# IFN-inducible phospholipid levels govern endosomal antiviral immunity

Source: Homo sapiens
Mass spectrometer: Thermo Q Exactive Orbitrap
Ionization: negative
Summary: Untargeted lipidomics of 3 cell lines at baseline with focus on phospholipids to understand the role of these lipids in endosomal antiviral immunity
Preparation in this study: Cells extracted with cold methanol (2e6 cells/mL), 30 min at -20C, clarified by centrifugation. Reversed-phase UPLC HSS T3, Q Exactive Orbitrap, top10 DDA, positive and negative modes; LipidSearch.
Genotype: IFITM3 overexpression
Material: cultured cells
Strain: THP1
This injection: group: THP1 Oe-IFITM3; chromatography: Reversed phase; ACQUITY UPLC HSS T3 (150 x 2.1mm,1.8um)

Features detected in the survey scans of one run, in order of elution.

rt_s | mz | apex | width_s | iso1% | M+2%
621 | 684.4793 | 3.7e4 | 6 | - | -
621 | 201.9063 | 3.2e4 | 86 | - | -
621 | 192.8563 | 3.0e4 | 53 | - | -
621 | 685.4047 | 2.8e4 | 6 | 53 | -
621 | 423.2274 | 2.7e4 | 6 | - | -
621 | 465.1768 | 2.5e4 | 7 | - | -
621 | 421.3008 | 2.5e4 | 6 | - | -
621 | 447.2070 | 2.5e4 | 6 | - | -
621 | 799.4922 | 2.4e4 | 6 | - | -
621 | 216.8541 | 1.8e4 | 19 | - | -
621 | 427.2845 | 1.7e4 | 6 | - | -
621 | 432.1947 | 1.6e4 | 8 | - | -
621 | 183.1026 | 1.4e4 | 191 | - | -
621 | 151.0507 | 1.3e4 | 39 | - | -
621 | 397.1498 | 1.3e4 | 58 | - | -
621 | 575.2408 | 1.2e4 | 64 | - | -
621 | 237.8718 | 1.1e4 | 31 | - | -
621 | 561.3075 | 1.1e4 | 41 | - | -
621 | 465.1291 | 1.1e4 | 12 | - | -
621 | 551.1964 | 1.1e4 | 44 | - | -
621 | 183.1137 | 9.8e3 | 19 | - | -
621 | 541.3075 | 9.7e3 | 67 | - | -
621 | 255.1360 | 9.3e3 | 23 | - | -
621 | 227.1293 | 8.7e3 | 36 | - | -
623 | 816.5435 | 4.3e4 | 15 | 40 | -
623 | 172.8298 | 4.1e4 | 63 | - | -
623 | 830.5588 | 2.2e4 | 15 | - | -
623 | 283.2123 | 1.6e4 | 36 | - | -
623 | 166.0870 | 8.9e3 | 23 | - | -
624 | 477.3603 | 6.4e4 | 6 | - | -
624 | 463.3452 | 5.9e4 | 6 | - | -
624 | 963.5260 | 4.9e4 | 8 | 60 | -
624 | 949.5101 | 3.0e4 | 8 | 67 | -
624 | 717.4743 | 2.0e4 | 8 | - | -
624 | 887.5694 | 1.9e4 | 22 | - | -
624 | 196.9944 | 1.2e4 | 44 | - | -
624 | 255.2477 | 1.0e4 | 31 | - | -
624 | 575.1864 | 9.3e3 | 33 | - | -
624 | 265.0122 | 8.7e3 | 32 | - | -
626 | 719.4901 | 3.3e4 | 6 | - | -
626 | 493.3593 | 2.2e4 | 40 | - | -
626 | 232.9253 | 1.5e4 | 42 | - | -
627 | 915.6032 | 5.3e4 | 4 | - | -
627 | 966.4997 | 4.3e4 | 10 | - | -
627 | 446.3588 | 2.1e4 | 8 | - | -
628 | 743.4905 | 7.9e4 | 11 | - | -
628 | 743.6008 | 3.8e4 | 7 | 50 | -
628 | 931.5946 | 3.7e4 | 7 | - | -
628 | 383.3546 | 2.9e4 | 14 | - | -
628 | 206.9448 | 2.0e4 | 82 | - | -
628 | 174.8285 | 1.7e4 | 60 | - | -
628 | 231.9441 | 1.5e4 | 61 | - | -
628 | 475.1771 | 1.4e4 | 27 | - | -
628 | 783.5205 | 1.2e4 | 11 | - | -
628 | 804.5432 | 9.5e3 | 15 | - | -
630 | 519.3502 | 4.3e4 | 10 | - | -
630 | 154.0868 | 1.3e4 | 45 | - | -
630 | 151.0871 | 1.1e4 | 38 | - | -
630 | 482.3353 | 9.9e3 | 42 | - | -
630 | 295.2653 | 9.1e3 | 8 | - | -
630 | 208.9350 | 9.0e3 | 8 | - | -
630 | 183.0046 | 8.5e3 | 8 | - | -
630 | 187.1339 | 8.4e3 | 17 | - | -
630 | 422.0814 | 8.0e3 | 21 | - | -
630 | 171.0665 | 7.9e3 | 20 | - | -
630 | 158.9777 | 7.8e3 | 15 | - | -
631 | 745.5063 | 1.2e5 | 8 | 41 | 13
631 | 1167.7058 | 3.9e4 | 7 | - | -
631 | 168.0024 | 3.5e4 | 204 | - | -
631 | 382.1320 | 3.1e4 | 83 | - | -
631 | 217.0398 | 1.2e4 | 28 | - | -
631 | 580.2140 | 1.1e4 | 15 | - | -
631 | 481.1258 | 1.1e4 | 17 | - | -
631 | 332.2722 | 1.0e4 | 10 | - | -
631 | 313.9324 | 9.0e3 | 13 | - | -
631 | 371.1572 | 8.4e3 | 13 | - | -
631 | 489.1924 | 7.8e3 | 14 | - | -
631 | 162.9395 | 7.2e3 | 13 | - | -
633 | 819.5069 | 2.0e4 | 7 | - | -
633 | 847.5534 | 1.0e4 | 17 | - | -
634 | 492.3479 | 6.0e4 | 14 | - | -
634 | 154.9469 | 1.9e4 | 316 | - | -
634 | 519.1513 | 1.7e4 | 51 | - | -
634 | 757.9186 | 1.2e4 | 11 | 97 | -
634 | 236.0968 | 9.4e3 | 14 | - | -
635 | 839.5107 | 2.0e4 | 7 | - | -
635 | 853.5256 | 1.9e4 | 6 | - | -
635 | 237.9510 | 9.4e3 | 20 | - | -
637 | 907.5392 | 8.3e4 | 10 | 61 | -
637 | 840.5442 | 3.7e4 | 10 | - | -
637 | 854.5612 | 2.0e4 | 13 | 57 | -
637 | 1177.7269 | 1.6e4 | 6 | - | -
637 | 809.5371 | 1.1e4 | 13 | - | -
638 | 335.2970 | 5.6e4 | 10 | - | -
638 | 394.1764 | 2.0e4 | 111 | - | -
638 | 643.4183 | 1.4e4 | 24 | - | -
638 | 461.1612 | 1.3e4 | 20 | - | -
638 | 806.5582 | 1.0e4 | 6 | - | -
638 | 1105.9705 | 1.0e4 | 11 | - | -
638 | 412.1220 | 8.5e3 | 14 | - | -
